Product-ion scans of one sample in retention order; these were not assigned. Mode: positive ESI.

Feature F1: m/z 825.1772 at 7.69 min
ms2 <- data.frame(peak_mz = c(819.6456, 814.6863, 813.6846, 795.6183, 777.5957, 776.6085, 776.5849, 653.6067, 652.5978, 612.5942, 184.0735),
  RelativeIntensity = c(0.10, 0.86, 1.00, 0.03, 0.27, 0.13, 0.23, 0.14, 0.18, 0.06, 0.49))

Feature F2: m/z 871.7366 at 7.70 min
ms2 <- data.frame(peak_mz = c(871.7275, 813.6822, 184.0732),
  RelativeIntensity = c(0.15, 1.00, 0.19))

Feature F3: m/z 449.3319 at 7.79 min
ms2 <- data.frame(peak_mz = c(419.3470, 419.3128, 366.1473, 84.0821, 59.0624),
  RelativeIntensity = c(0.19, 0.60, 0.09, 0.08, 1.00))

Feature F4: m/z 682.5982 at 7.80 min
ms2 <- data.frame(peak_mz = c(665.4573, 664.6464, 664.6287, 664.6042, 646.6270, 646.6079, 609.3904, 553.3369, 495.2786, 384.2097, 280.2747, 100.1119, 83.0874),
  RelativeIntensity = c(1.00, 0.06, 0.09, 0.35, 0.36, 0.14, 0.18, 0.16, 0.05, 0.04, 0.04, 0.43, 0.06))

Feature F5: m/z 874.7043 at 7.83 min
ms2 <- data.frame(peak_mz = c(816.6466, 815.5774, 184.0732),
  RelativeIntensity = c(1.00, 0.07, 0.77))

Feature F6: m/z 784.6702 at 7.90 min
ms2 <- data.frame(peak_mz = c(784.6641, 766.6531, 725.4996, 643.5987, 622.6159, 604.5992, 586.5893, 264.2681, 236.2385, 219.1730, 184.0728),
  RelativeIntensity = c(0.33, 1.00, 0.03, 0.08, 0.06, 0.43, 0.12, 0.09, 0.11, 0.07, 0.42))

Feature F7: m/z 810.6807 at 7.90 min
ms2 <- data.frame(peak_mz = c(801.6893, 792.6681, 751.5785, 751.5294, 648.6310, 630.6168, 627.5864, 627.5443, 612.6097, 264.2681, 184.0730),
  RelativeIntensity = c(0.05, 1.00, 0.30, 0.06, 0.07, 0.45, 0.12, 0.05, 0.13, 0.21, 0.95))

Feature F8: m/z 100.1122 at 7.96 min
ms2 <- data.frame(peak_mz = c(100.1145, 83.0881, 55.0579, 53.0414),
  RelativeIntensity = c(0.73, 0.79, 1.00, 0.05))

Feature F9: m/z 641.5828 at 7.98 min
ms2 <- data.frame(peak_mz = c(641.5778, 624.5547, 623.5577, 606.5429, 604.5360, 385.3289, 357.3022, 342.2976, 341.2952, 340.2925, 339.2894),
  RelativeIntensity = c(0.71, 0.12, 0.09, 1.00, 0.06, 0.05, 0.06, 0.24, 0.52, 0.43, 0.16))

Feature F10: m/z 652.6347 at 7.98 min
ms2 <- data.frame(peak_mz = c(652.6286, 575.5129, 547.4706, 519.4398, 465.3957, 463.3766, 435.3452, 409.3301, 407.3159, 381.2985, 379.2825, 355.2848, 353.2665, 263.2391),
  RelativeIntensity = c(0.17, 0.12, 0.46, 0.43, 0.10, 0.09, 0.61, 0.06, 0.40, 0.21, 0.20, 1.00, 0.10, 0.10))

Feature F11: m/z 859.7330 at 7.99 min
ms2 <- data.frame(peak_mz = c(859.7410, 823.6805, 823.6599, 801.6807, 764.5838, 758.5570, 184.0731),
  RelativeIntensity = c(0.14, 0.05, 0.03, 1.00, 0.09, 0.04, 0.22))

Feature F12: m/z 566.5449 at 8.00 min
ms2 <- data.frame(peak_mz = c(566.5392, 465.4079, 328.3289, 328.3116, 310.3131, 300.2906, 282.2797, 264.2650, 100.1128),
  RelativeIntensity = c(1.00, 0.04, 0.02, 0.03, 0.39, 0.16, 0.51, 0.05, 0.02))

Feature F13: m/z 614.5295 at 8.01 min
ms2 <- data.frame(peak_mz = c(614.5303, 579.5245, 578.5232, 453.3930, 425.3626, 369.2994, 355.2831, 341.2746, 340.2925, 327.2531, 315.2770, 314.2763, 313.2735, 100.1135),
  RelativeIntensity = c(1.00, 0.62, 0.06, 0.58, 0.07, 0.05, 0.10, 0.09, 0.06, 0.22, 0.06, 0.10, 0.08, 0.10))

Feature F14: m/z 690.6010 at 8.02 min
ms2 <- data.frame(peak_mz = c(690.5934, 673.5767, 672.6288, 655.5840, 655.5513, 417.3301, 409.3289, 399.3253, 385.3173, 369.3042, 357.3100, 313.2947, 313.2722, 287.2019),
  RelativeIntensity = c(1.00, 0.25, 0.05, 0.13, 0.28, 0.13, 0.04, 0.49, 0.14, 0.04, 0.06, 0.07, 0.04, 0.12))

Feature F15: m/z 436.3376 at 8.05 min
ms2 <- data.frame(peak_mz = c(436.3398, 391.2820, 353.1524, 352.1518, 279.1586, 261.1423, 213.9431, 167.0334, 149.0239, 100.1133, 84.0781),
  RelativeIntensity = c(1.00, 0.46, 0.04, 0.06, 0.26, 0.06, 0.03, 0.04, 0.61, 0.07, 0.03))

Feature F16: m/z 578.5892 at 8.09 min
ms2 <- data.frame(peak_mz = c(578.5812, 561.5095, 560.5734, 560.5464, 340.3565, 312.3259, 284.2933, 276.1690, 268.2981, 266.2862),
  RelativeIntensity = c(1.00, 0.03, 0.21, 0.05, 0.02, 0.09, 0.09, 0.02, 0.01, 0.30))

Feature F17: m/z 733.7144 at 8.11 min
ms2 <- data.frame(peak_mz = c(733.7172, 646.6323, 646.6096, 634.6204, 628.6037, 616.6075, 616.5818, 592.5802, 314.2682, 313.2717, 264.2675, 262.2500, 184.0739, 88.1127),
  RelativeIntensity = c(1.00, 0.08, 0.20, 0.26, 0.49, 0.25, 0.13, 0.07, 0.09, 0.09, 0.07, 0.08, 0.37, 0.16))

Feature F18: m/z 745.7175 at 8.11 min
ms2 <- data.frame(peak_mz = c(745.7141, 646.6127, 628.6017, 610.5893, 264.2682, 262.2516),
  RelativeIntensity = c(0.25, 0.33, 1.00, 0.10, 0.11, 0.07))

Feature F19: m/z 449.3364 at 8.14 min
ms2 <- data.frame(peak_mz = c(449.3366, 419.3353, 123.0827, 59.0634),
  RelativeIntensity = c(1.00, 0.09, 0.02, 0.52))

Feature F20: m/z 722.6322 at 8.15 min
ms2 <- data.frame(peak_mz = c(669.5467, 646.6238, 623.6274, 623.6068, 622.6223, 617.5822, 607.5607, 605.6027, 604.5990, 581.5367, 579.5500, 101.1160, 100.1137, 59.0630),
  RelativeIntensity = c(0.06, 0.12, 0.06, 0.34, 0.14, 0.06, 1.00, 0.36, 0.11, 0.33, 0.12, 0.09, 0.33, 0.33))

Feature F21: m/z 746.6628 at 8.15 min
ms2 <- data.frame(peak_mz = c(746.6560, 744.2514, 647.6338, 647.6131, 629.6115, 628.6052, 611.6059, 611.5783, 605.5522, 445.3808, 282.2826, 262.2524, 184.0726, 100.1131),
  RelativeIntensity = c(1.00, 0.08, 0.04, 0.03, 0.50, 0.12, 0.03, 0.06, 0.13, 0.04, 0.11, 0.07, 0.22, 0.17))

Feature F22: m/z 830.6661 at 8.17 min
ms2 <- data.frame(peak_mz = c(823.6609, 812.6854, 668.6495, 650.6353, 649.6292, 648.6255, 634.6397, 632.6249, 631.6255, 630.6151, 265.2733, 264.2687, 184.0731),
  RelativeIntensity = c(0.03, 1.00, 0.06, 0.29, 0.07, 0.04, 0.04, 0.23, 0.07, 0.03, 0.07, 0.06, 0.16))

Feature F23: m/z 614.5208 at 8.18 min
ms2 <- data.frame(peak_mz = c(614.5294, 579.5447, 579.5212, 579.3867, 579.3646, 549.3333, 453.3940, 341.3054, 315.2703, 314.2776, 313.2842, 313.2636, 281.0111, 100.1130),
  RelativeIntensity = c(0.86, 0.52, 0.62, 0.20, 0.13, 0.19, 0.23, 0.59, 0.19, 0.29, 0.24, 0.24, 0.25, 1.00))

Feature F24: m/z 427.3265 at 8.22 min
ms2 <- data.frame(peak_mz = c(427.3268, 418.3239, 322.2178, 264.2716, 222.0208, 184.0673, 162.9453, 136.9315, 118.9232, 101.1165, 100.1122, 84.0920),
  RelativeIntensity = c(1.00, 0.30, 0.02, 0.10, 0.04, 0.05, 0.11, 0.03, 0.02, 0.02, 0.04, 0.01))

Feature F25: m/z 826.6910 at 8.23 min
ms2 <- data.frame(peak_mz = c(815.6970, 778.6041, 654.6072, 184.0734),
  RelativeIntensity = c(1.00, 0.33, 0.12, 0.35))

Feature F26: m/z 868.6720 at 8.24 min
ms2 <- data.frame(peak_mz = c(868.6703, 838.6804, 837.6781, 810.5983, 778.6109, 707.4203, 685.6139, 654.6138, 651.3630, 651.3286, 595.2747, 467.4020, 453.3530, 184.0739),
  RelativeIntensity = c(1.00, 0.10, 0.08, 0.35, 0.03, 0.01, 0.02, 0.05, 0.02, 0.02, 0.04, 0.02, 0.01, 0.11))

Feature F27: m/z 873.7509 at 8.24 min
ms2 <- data.frame(peak_mz = c(873.7476, 815.6993, 184.0739),
  RelativeIntensity = c(0.20, 1.00, 0.16))

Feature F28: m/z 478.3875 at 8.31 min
ms2 <- data.frame(peak_mz = c(478.3853, 427.3248, 418.8276, 264.2701, 88.1135, 88.0769),
  RelativeIntensity = c(0.59, 0.08, 0.05, 0.04, 1.00, 0.21))

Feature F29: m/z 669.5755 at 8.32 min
ms2 <- data.frame(peak_mz = c(669.5846, 329.2446, 100.1065, 88.1136, 59.0633),
  RelativeIntensity = c(1.00, 0.15, 0.06, 0.16, 0.65))

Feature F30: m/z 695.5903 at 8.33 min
ms2 <- data.frame(peak_mz = c(695.5824, 654.3131, 635.4849, 580.5358, 59.0631),
  RelativeIntensity = c(1.00, 0.02, 0.03, 0.66, 0.10))

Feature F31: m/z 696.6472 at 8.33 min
ms2 <- data.frame(peak_mz = c(696.6431, 636.4966, 581.5377, 100.1133, 83.0869, 59.0637),
  RelativeIntensity = c(1.00, 0.02, 0.08, 0.39, 0.02, 0.04))

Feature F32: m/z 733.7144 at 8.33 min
ms2 <- data.frame(peak_mz = c(733.7143, 634.6115, 616.5998, 598.5924, 262.2531, 184.0724),
  RelativeIntensity = c(0.24, 0.28, 1.00, 0.09, 0.17, 0.04))

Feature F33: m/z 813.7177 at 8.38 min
ms2 <- data.frame(peak_mz = c(795.6839, 672.6358, 633.6345, 615.6279, 265.2723, 264.2684, 184.0733),
  RelativeIntensity = c(0.50, 0.06, 0.16, 0.05, 0.03, 0.05, 1.00))

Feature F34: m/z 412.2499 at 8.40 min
ms2 <- data.frame(peak_mz = c(412.2484, 100.1125, 88.1175, 83.0855),
  RelativeIntensity = c(1.00, 0.96, 0.05, 0.10))

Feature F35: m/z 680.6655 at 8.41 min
ms2 <- data.frame(peak_mz = c(680.6569, 663.4503, 575.4985, 547.4702, 519.4368, 491.4063, 463.3741, 437.3587, 435.3450, 409.3285, 407.3121, 383.3150, 381.2978, 59.0631),
  RelativeIntensity = c(1.00, 0.16, 0.55, 0.48, 0.22, 0.23, 0.27, 0.14, 0.31, 0.56, 0.22, 0.77, 0.52, 0.21))

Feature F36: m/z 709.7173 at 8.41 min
ms2 <- data.frame(peak_mz = c(709.7103, 622.6100, 610.6128, 604.5988, 586.5910, 264.2685, 88.1131),
  RelativeIntensity = c(1.00, 0.26, 0.03, 0.70, 0.09, 0.14, 0.25))

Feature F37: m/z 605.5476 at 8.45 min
ms2 <- data.frame(peak_mz = c(605.5541, 587.5940, 575.5983, 549.2396, 335.1748, 279.1179, 265.2704, 264.2703, 255.2523, 254.2448, 250.2538, 237.2411, 236.2369, 225.2441),
  RelativeIntensity = c(1.00, 0.07, 0.04, 0.02, 0.02, 0.03, 0.08, 0.08, 0.02, 0.04, 0.02, 0.19, 0.23, 0.02))

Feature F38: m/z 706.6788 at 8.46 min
ms2 <- data.frame(peak_mz = c(706.6769, 689.5746, 607.6149, 573.4873, 545.4550, 519.4366, 517.4235, 491.4096, 489.3933, 463.3765, 435.3454, 411.3444, 409.3317, 59.0632),
  RelativeIntensity = c(1.00, 0.14, 0.05, 0.47, 0.22, 0.18, 0.21, 0.12, 0.29, 0.32, 0.46, 0.10, 0.85, 0.13))

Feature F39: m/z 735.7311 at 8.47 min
ms2 <- data.frame(peak_mz = c(735.7307, 648.6243, 647.4919, 636.6272, 630.6190, 618.6189, 612.6059, 351.2317, 300.2927, 282.2846, 264.2700, 184.0727, 100.1134, 88.1136),
  RelativeIntensity = c(1.00, 0.11, 0.03, 0.34, 0.31, 0.14, 0.04, 0.01, 0.02, 0.02, 0.06, 0.05, 0.01, 0.20))

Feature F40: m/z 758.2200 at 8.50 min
ms2 <- data.frame(peak_mz = c(758.2189, 503.1054, 475.0076, 429.0895, 415.0338, 355.0675, 341.0188, 326.9637, 281.0509, 266.9963, 221.0831, 207.0312, 184.0745, 147.0655),
  RelativeIntensity = c(1.00, 0.12, 0.01, 0.08, 0.05, 0.06, 0.07, 0.01, 0.17, 0.02, 0.03, 0.02, 0.01, 0.02))

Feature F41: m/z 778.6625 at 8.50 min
ms2 <- data.frame(peak_mz = c(778.6556, 761.6656, 761.6288, 743.6210, 725.6095, 713.5676, 579.5372, 575.4960, 547.4753, 491.3481, 473.3280, 461.2928, 221.0469, 100.1127),
  RelativeIntensity = c(1.00, 0.03, 0.06, 0.69, 0.09, 0.03, 0.05, 0.04, 0.03, 0.03, 0.23, 0.06, 0.15, 0.03))

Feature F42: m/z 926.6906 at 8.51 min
ms2 <- data.frame(peak_mz = c(926.6974, 867.6198, 866.5856, 827.7036, 827.6610, 743.6367, 743.6226, 647.6511, 645.4665, 645.4413, 463.2635, 407.1954, 351.1381, 243.0795),
  RelativeIntensity = c(1.00, 0.15, 0.02, 0.02, 0.05, 0.04, 0.02, 0.02, 0.02, 0.01, 0.02, 0.02, 0.03, 0.03))

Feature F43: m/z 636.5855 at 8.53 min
ms2 <- data.frame(peak_mz = c(618.6176, 600.6068, 296.2932, 278.2841, 266.2847, 264.2675),
  RelativeIntensity = c(1.00, 0.09, 0.05, 0.46, 0.04, 0.08))

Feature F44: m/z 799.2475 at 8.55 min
ms2 <- data.frame(peak_mz = c(799.2518, 184.0726, 59.0683, 59.0619),
  RelativeIntensity = c(1.00, 0.44, 0.04, 0.06))

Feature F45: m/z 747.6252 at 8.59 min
ms2 <- data.frame(peak_mz = c(747.6180, 689.6259, 648.6310, 646.6097, 630.6189, 612.6086, 264.2689, 262.2519, 184.0724, 59.0632),
  RelativeIntensity = c(1.00, 0.02, 0.11, 0.01, 0.27, 0.03, 0.02, 0.04, 0.02, 0.06))

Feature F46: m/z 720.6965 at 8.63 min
ms2 <- data.frame(peak_mz = c(720.6953, 702.5718, 661.5400, 660.6128, 621.6125, 619.6298, 619.6033, 601.5944, 579.5369, 449.3675, 423.3362, 369.3591, 264.2671, 59.0636),
  RelativeIntensity = c(1.00, 0.03, 0.06, 0.03, 0.03, 0.12, 0.07, 0.03, 0.37, 0.03, 0.05, 0.03, 0.03, 0.10))

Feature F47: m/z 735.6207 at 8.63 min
ms2 <- data.frame(peak_mz = c(636.6282, 618.6171, 600.6066, 282.2802, 264.2686),
  RelativeIntensity = c(0.30, 1.00, 0.10, 0.03, 0.22))

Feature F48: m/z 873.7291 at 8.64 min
ms2 <- data.frame(peak_mz = c(873.7229, 856.6951, 838.6722, 815.7068, 813.4441, 786.6000, 774.6417, 721.4708, 661.5394, 658.6126, 184.0743, 59.0634),
  RelativeIntensity = c(1.00, 0.01, 0.01, 0.01, 0.01, 0.23, 0.01, 0.01, 0.01, 0.01, 0.04, 0.02))

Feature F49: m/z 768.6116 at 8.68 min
ms2 <- data.frame(peak_mz = c(768.6096, 751.5959, 627.5265, 547.4693, 545.4539, 523.3785, 497.3582, 495.4023, 473.3599, 471.3511, 467.3734, 285.2431, 184.0727, 161.1300),
  RelativeIntensity = c(1.00, 0.02, 0.05, 0.05, 0.27, 0.08, 0.02, 0.02, 0.12, 0.02, 0.02, 0.02, 0.02, 0.03))

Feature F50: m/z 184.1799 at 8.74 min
ms2 <- data.frame(peak_mz = c(184.1827, 143.0547, 124.0750, 124.0233, 108.0761, 101.1125, 101.1063, 101.0083, 84.0795, 83.0001),
  RelativeIntensity = c(1.00, 0.24, 0.18, 0.31, 0.12, 0.18, 0.12, 0.18, 0.27, 0.56))

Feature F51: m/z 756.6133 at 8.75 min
ms2 <- data.frame(peak_mz = c(756.6049, 739.5944, 739.5630, 674.6157, 651.5389, 575.5010, 573.4811, 533.4651, 499.3757, 483.3503, 461.3533, 455.3164, 411.3480, 184.0723),
  RelativeIntensity = c(1.00, 0.02, 0.03, 0.03, 0.02, 0.02, 0.14, 0.08, 0.05, 0.05, 0.04, 0.03, 0.09, 0.06))

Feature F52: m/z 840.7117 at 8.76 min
ms2 <- data.frame(peak_mz = c(822.7143, 793.5582, 782.5696, 782.5389, 780.6511, 775.5433, 763.5086, 699.6630, 678.6729, 660.6616, 642.6532, 264.2679, 184.0733, 100.1134),
  RelativeIntensity = c(1.00, 0.10, 0.10, 0.07, 0.06, 0.10, 0.11, 0.17, 0.10, 0.44, 0.14, 0.12, 0.06, 0.33))

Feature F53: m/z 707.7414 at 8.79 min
ms2 <- data.frame(peak_mz = c(707.7352, 672.6084, 644.6476, 620.6298, 608.6333, 590.6244, 578.5165, 524.4731, 523.4725, 468.4147, 434.3361, 433.3305, 268.2982, 88.1129),
  RelativeIntensity = c(0.93, 0.11, 0.07, 0.33, 1.00, 0.18, 0.15, 0.42, 0.12, 0.09, 0.16, 0.09, 0.08, 0.21))

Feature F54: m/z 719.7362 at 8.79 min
ms2 <- data.frame(peak_mz = c(719.7361, 620.6313, 602.6205, 502.3964, 501.3918, 496.4420, 495.4399, 474.3640, 473.3614, 446.3347, 445.3310, 266.2832, 162.1350, 161.1322),
  RelativeIntensity = c(0.11, 0.39, 0.06, 0.21, 0.08, 1.00, 0.42, 0.16, 0.10, 0.15, 0.10, 0.04, 0.03, 0.06))

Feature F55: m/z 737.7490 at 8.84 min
ms2 <- data.frame(peak_mz = c(737.7453, 650.6415, 638.6448, 632.6315, 614.6229, 282.2795, 264.2690, 88.1135),
  RelativeIntensity = c(1.00, 0.35, 0.04, 0.91, 0.07, 0.03, 0.20, 0.38))

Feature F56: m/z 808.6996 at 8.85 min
ms2 <- data.frame(peak_mz = c(808.6952, 791.6732, 749.4999, 748.6124, 625.5159, 591.4977, 563.4680, 537.4524, 535.4331, 521.4581, 509.4191, 495.4406, 432.3512, 184.0738),
  RelativeIntensity = c(0.49, 0.07, 0.06, 1.00, 0.06, 0.06, 0.16, 0.09, 0.11, 0.13, 0.06, 0.05, 0.11, 0.13))

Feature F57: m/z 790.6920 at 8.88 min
ms2 <- data.frame(peak_mz = c(790.6876, 788.1631, 672.6268, 605.5469, 184.0718, 100.1132, 83.0872),
  RelativeIntensity = c(1.00, 0.01, 0.01, 0.01, 0.01, 0.16, 0.01))

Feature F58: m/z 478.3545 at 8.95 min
ms2 <- data.frame(peak_mz = c(478.3542, 88.1133, 88.0777),
  RelativeIntensity = c(0.07, 1.00, 0.11))

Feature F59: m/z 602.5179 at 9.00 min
ms2 <- data.frame(peak_mz = c(602.5169, 88.1127, 88.0769),
  RelativeIntensity = c(1.00, 0.44, 0.08))

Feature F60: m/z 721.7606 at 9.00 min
ms2 <- data.frame(peak_mz = c(721.7537, 686.6158, 634.6528, 622.6524, 604.6332, 580.5305, 538.4840, 451.2171, 424.3802, 397.2730, 282.3189, 184.0717, 88.1128, 59.0618),
  RelativeIntensity = c(0.59, 0.08, 0.11, 1.00, 0.17, 0.24, 0.09, 0.08, 0.05, 0.05, 0.11, 0.04, 0.14, 0.05))

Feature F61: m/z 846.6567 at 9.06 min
ms2 <- data.frame(peak_mz = c(846.6590, 829.6695, 829.6373, 759.5776, 623.4998, 573.4031, 549.3903, 547.3764, 527.4091, 525.3896, 499.3788, 339.2914, 184.0743, 161.1320),
  RelativeIntensity = c(1.00, 0.01, 0.02, 0.04, 0.19, 0.01, 0.02, 0.02, 0.15, 0.06, 0.05, 0.02, 0.01, 0.04))

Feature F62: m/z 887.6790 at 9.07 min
ms2 <- data.frame(peak_mz = c(887.6742, 870.7262, 852.7171, 614.4830, 602.5224, 601.5220, 600.5025, 599.5035, 592.4989, 590.4849, 589.4792, 588.4672, 575.5026, 566.4852),
  RelativeIntensity = c(0.80, 0.74, 0.38, 0.41, 0.41, 0.25, 0.64, 0.23, 0.50, 1.00, 0.61, 0.46, 0.22, 0.26))

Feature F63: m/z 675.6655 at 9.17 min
ms2 <- data.frame(peak_mz = c(675.6631, 658.6379, 642.6669, 642.2874, 640.6260, 360.3512),
  RelativeIntensity = c(0.08, 0.06, 0.14, 0.03, 1.00, 0.33))

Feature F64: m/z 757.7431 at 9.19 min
ms2 <- data.frame(peak_mz = c(757.7408, 697.5859, 338.2434, 337.2417, 100.1133, 83.0870),
  RelativeIntensity = c(1.00, 0.07, 0.02, 0.03, 0.61, 0.04))

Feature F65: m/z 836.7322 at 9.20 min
ms2 <- data.frame(peak_mz = c(836.7242, 819.7034, 619.5262, 591.4971, 577.5176, 565.4808, 563.4642, 551.5032, 549.4843, 537.4490, 523.4703, 521.4544, 515.4102, 491.4070),
  RelativeIntensity = c(1.00, 0.11, 0.02, 0.21, 0.05, 0.20, 0.39, 0.05, 0.33, 0.24, 0.09, 0.05, 0.04, 0.04))

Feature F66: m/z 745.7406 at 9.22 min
ms2 <- data.frame(peak_mz = c(679.6276, 646.6024, 604.5242, 575.5005, 519.4523, 463.3885, 439.3752, 437.3582, 184.0730, 88.1137, 88.0765),
  RelativeIntensity = c(0.04, 0.05, 0.06, 0.10, 0.04, 0.06, 0.05, 0.04, 0.08, 0.61, 1.00))

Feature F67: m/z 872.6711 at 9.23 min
ms2 <- data.frame(peak_mz = c(855.7435, 855.6712, 855.6222, 649.5140, 616.4973, 599.5074, 575.5007, 573.3893, 563.4771, 527.4122, 499.3613, 311.2359, 263.1625, 161.1313),
  RelativeIntensity = c(0.69, 0.21, 0.13, 1.00, 0.08, 0.14, 0.24, 0.37, 0.08, 0.85, 0.08, 0.14, 0.10, 0.20))

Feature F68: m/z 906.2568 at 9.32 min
ms2 <- data.frame(peak_mz = c(906.2525, 889.2592, 889.2136, 651.1497, 503.1011, 429.0886, 415.0333, 355.0681, 341.0190, 281.0490, 266.9991, 221.0818, 207.0349, 100.1141),
  RelativeIntensity = c(1.00, 0.01, 0.02, 0.01, 0.03, 0.20, 0.01, 0.14, 0.06, 0.05, 0.01, 0.03, 0.01, 0.03))

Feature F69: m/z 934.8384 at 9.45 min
ms2 <- data.frame(peak_mz = c(917.7214, 637.4807, 625.5190, 623.5037, 621.4916, 615.4996, 613.4838, 337.2743, 88.1135, 88.0761),
  RelativeIntensity = c(0.32, 0.03, 0.22, 1.00, 0.03, 0.04, 0.14, 0.06, 0.21, 0.04))

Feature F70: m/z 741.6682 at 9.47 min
ms2 <- data.frame(peak_mz = c(741.6701, 580.5270, 579.5234, 578.5265, 552.4968, 551.4937, 495.4342, 469.4174, 468.4050, 467.4014, 466.3970, 442.3882, 441.3838, 440.3803),
  RelativeIntensity = c(1.00, 0.12, 0.08, 0.05, 0.09, 0.09, 0.05, 0.06, 0.14, 0.21, 0.11, 0.07, 0.11, 0.07))

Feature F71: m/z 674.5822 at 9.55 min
ms2 <- data.frame(peak_mz = c(674.5827, 639.6221, 639.6010, 601.3876, 581.2282, 367.3430, 328.9525, 100.1125, 83.0935, 83.0869),
  RelativeIntensity = c(1.00, 0.10, 0.02, 0.03, 0.03, 0.03, 0.02, 0.28, 0.01, 0.01))

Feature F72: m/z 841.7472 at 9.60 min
ms2 <- data.frame(peak_mz = c(824.6833, 602.5185, 598.4873, 596.4684, 576.5040, 574.4886, 573.4849, 570.4576, 568.4413, 522.4573, 521.4539, 520.4418, 519.4404, 285.2223),
  RelativeIntensity = c(0.54, 0.14, 0.18, 0.15, 0.22, 0.28, 0.12, 0.20, 0.22, 1.00, 0.64, 0.22, 0.13, 0.11))

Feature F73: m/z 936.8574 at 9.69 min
ms2 <- data.frame(peak_mz = c(919.7303, 637.4798, 627.5334, 625.5151, 623.4988, 615.4962, 339.2876, 88.1129),
  RelativeIntensity = c(0.24, 0.04, 0.06, 1.00, 0.07, 0.11, 0.09, 0.14))

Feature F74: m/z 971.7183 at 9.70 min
ms2 <- data.frame(peak_mz = c(971.7041, 936.6713, 911.6886, 905.6477, 876.5899, 846.5456, 821.6345, 792.5581, 652.5114, 651.5247, 643.4686, 621.2870, 102.1294, 100.1125),
  RelativeIntensity = c(1.00, 0.01, 0.01, 0.01, 0.02, 0.04, 0.01, 0.02, 0.01, 0.01, 0.02, 0.01, 0.02, 0.01))

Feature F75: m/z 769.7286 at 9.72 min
ms2 <- data.frame(peak_mz = c(580.5251, 552.4968, 551.4938, 524.4658, 523.4611, 522.4590, 498.4468, 497.4442, 496.4370, 495.4298, 494.4281, 470.4186, 469.4140, 468.4100),
  RelativeIntensity = c(0.45, 0.86, 0.70, 0.98, 1.00, 0.50, 0.46, 0.55, 0.95, 0.97, 0.49, 0.44, 0.69, 0.43))

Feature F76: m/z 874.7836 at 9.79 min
ms2 <- data.frame(peak_mz = c(874.7744, 871.9817, 857.7174, 620.4727, 596.4687, 577.5149, 563.5024, 100.1131, 83.0868, 55.0567),
  RelativeIntensity = c(1.00, 0.01, 0.02, 0.01, 0.01, 0.03, 0.06, 0.27, 0.03, 0.01))

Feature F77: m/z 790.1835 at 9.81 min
ms2 <- data.frame(peak_mz = c(573.4885, 551.5020, 549.4968, 523.4747, 522.4534, 517.4096, 495.4323, 493.4426, 493.4226, 205.1565, 184.0711),
  RelativeIntensity = c(0.16, 1.00, 0.06, 0.18, 0.12, 0.19, 0.06, 0.09, 0.25, 0.20, 0.22))

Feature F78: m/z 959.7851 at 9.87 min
ms2 <- data.frame(peak_mz = c(959.7922, 901.7306, 901.7055, 900.6669, 899.6655, 874.6947, 545.4524, 88.1124, 59.0625),
  RelativeIntensity = c(1.00, 0.01, 0.02, 0.02, 0.18, 0.10, 0.01, 0.02, 0.01))

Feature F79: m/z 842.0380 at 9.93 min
ms2 <- data.frame(peak_mz = c(824.6798, 743.0421, 743.0076, 580.5331, 578.5454, 577.5410, 552.5229, 551.5089, 523.4648, 521.4582, 265.2745, 88.1143),
  RelativeIntensity = c(0.28, 0.33, 1.00, 0.23, 0.12, 0.12, 0.06, 0.23, 0.05, 0.16, 0.12, 0.23))

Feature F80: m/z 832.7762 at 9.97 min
ms2 <- data.frame(peak_mz = c(815.7119, 601.5181, 589.5188, 587.5033, 575.5031, 573.4875, 561.4873, 559.4724, 549.4887, 547.4724, 545.4568, 537.4879, 535.4716, 533.4572),
  RelativeIntensity = c(0.21, 0.15, 0.08, 0.32, 0.22, 0.72, 0.74, 0.32, 0.08, 0.38, 0.05, 0.12, 1.00, 0.27))

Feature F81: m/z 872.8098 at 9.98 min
ms2 <- data.frame(peak_mz = c(855.7338, 837.7249, 601.5109, 600.5060, 599.4957, 598.4916, 597.4888, 577.5094, 576.5061, 575.4969, 574.4908, 573.4837, 572.4758, 261.2221),
  RelativeIntensity = c(1.00, 0.16, 0.38, 0.27, 0.75, 0.50, 0.16, 0.83, 0.82, 0.91, 0.63, 0.40, 0.18, 0.08))

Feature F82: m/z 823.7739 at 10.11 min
ms2 <- data.frame(peak_mz = c(580.5271, 578.5143, 577.5103, 576.5100, 552.4971, 551.4924, 550.4799, 549.4771, 548.4715, 526.4800, 525.4767, 524.4722, 523.4636, 522.4554),
  RelativeIntensity = c(0.16, 0.59, 0.62, 0.18, 0.33, 0.32, 1.00, 0.90, 0.42, 0.48, 0.64, 0.60, 0.41, 0.17))

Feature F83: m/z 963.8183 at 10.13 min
ms2 <- data.frame(peak_mz = c(963.8072, 946.8193, 928.7979, 904.6505, 878.7556, 878.7238, 862.7466, 577.4991, 59.0628),
  RelativeIntensity = c(1.00, 0.01, 0.01, 0.01, 0.04, 0.14, 0.03, 0.02, 0.04))

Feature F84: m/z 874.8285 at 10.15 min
ms2 <- data.frame(peak_mz = c(857.7455, 839.7373, 603.5234, 602.5202, 601.5072, 600.5042, 599.5018, 579.5232, 578.5206, 577.5065, 576.5031, 575.4968, 574.4894, 573.4863),
  RelativeIntensity = c(0.96, 0.12, 0.37, 0.31, 0.87, 0.76, 0.28, 0.17, 0.17, 1.00, 1.00, 0.71, 0.39, 0.13))

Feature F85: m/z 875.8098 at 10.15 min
ms2 <- data.frame(peak_mz = c(858.7505, 840.7351, 604.5264, 603.5231, 602.5134, 601.5087, 600.5047, 580.5274, 579.5242, 578.5120, 577.5085, 576.5033, 575.4967, 574.4886),
  RelativeIntensity = c(0.71, 0.09, 0.16, 0.18, 0.66, 0.70, 0.33, 0.08, 0.10, 0.83, 1.00, 0.72, 0.37, 0.14))

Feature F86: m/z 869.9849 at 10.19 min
ms2 <- data.frame(peak_mz = c(852.7099, 782.5620, 624.4944, 596.4482, 580.5104, 579.5332, 574.4971, 572.4722, 565.5132, 564.4948, 553.5035, 552.5057, 551.5076, 548.4954),
  RelativeIntensity = c(0.62, 0.48, 0.39, 0.69, 0.27, 0.55, 0.82, 0.51, 0.27, 0.40, 0.30, 0.27, 1.00, 0.27))

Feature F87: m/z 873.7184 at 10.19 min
ms2 <- data.frame(peak_mz = c(856.7431, 838.7339, 602.5196, 601.5170, 600.5038, 599.5006, 578.5190, 577.5162, 576.5032, 575.5006, 574.4889, 573.4855, 550.4902, 261.2215),
  RelativeIntensity = c(0.88, 0.20, 0.30, 0.21, 1.00, 0.68, 0.84, 0.63, 0.90, 0.67, 0.67, 0.45, 0.10, 0.13))

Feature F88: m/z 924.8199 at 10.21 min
ms2 <- data.frame(peak_mz = c(907.7656, 651.5241, 650.5205, 627.5323, 625.5126, 624.5055, 623.5003, 601.5171, 599.5018, 579.5238, 578.5208, 577.5154, 576.5052, 575.5019),
  RelativeIntensity = c(0.52, 0.34, 0.26, 0.26, 0.40, 0.23, 0.08, 0.17, 0.07, 0.89, 1.00, 0.49, 0.14, 0.06))

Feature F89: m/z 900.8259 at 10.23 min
ms2 <- data.frame(peak_mz = c(883.7639, 627.5247, 626.5220, 605.5394, 604.5366, 603.5253, 602.5213, 601.5104, 600.5051, 599.4996, 577.5079, 576.5046, 551.4930, 550.4902),
  RelativeIntensity = c(1.00, 0.49, 0.34, 0.38, 0.34, 0.66, 0.48, 0.76, 0.53, 0.22, 0.27, 0.26, 0.16, 0.18))

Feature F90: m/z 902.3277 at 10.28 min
ms2 <- data.frame(peak_mz = c(902.3149, 885.7690, 884.7589, 628.5305, 627.5170, 626.5175, 602.5045, 601.5101, 600.5047, 597.8663, 580.5280, 579.5248, 578.5184, 577.5155),
  RelativeIntensity = c(0.33, 0.20, 0.38, 0.42, 0.22, 0.16, 0.17, 0.31, 0.13, 0.17, 0.75, 1.00, 0.59, 0.32))

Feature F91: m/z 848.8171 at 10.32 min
ms2 <- data.frame(peak_mz = c(846.0563, 831.7415, 603.5327, 577.5147, 575.5002, 551.5001, 549.4845, 547.4717, 313.2737, 263.2369, 239.2369),
  RelativeIntensity = c(0.03, 0.10, 0.24, 0.54, 1.00, 0.81, 0.67, 0.07, 0.06, 0.06, 0.05))

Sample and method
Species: Homo sapiens
Treatment: peak exercise
Material: plasma
Method: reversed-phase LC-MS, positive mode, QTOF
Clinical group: scleroderma, low risk of PAH
Title: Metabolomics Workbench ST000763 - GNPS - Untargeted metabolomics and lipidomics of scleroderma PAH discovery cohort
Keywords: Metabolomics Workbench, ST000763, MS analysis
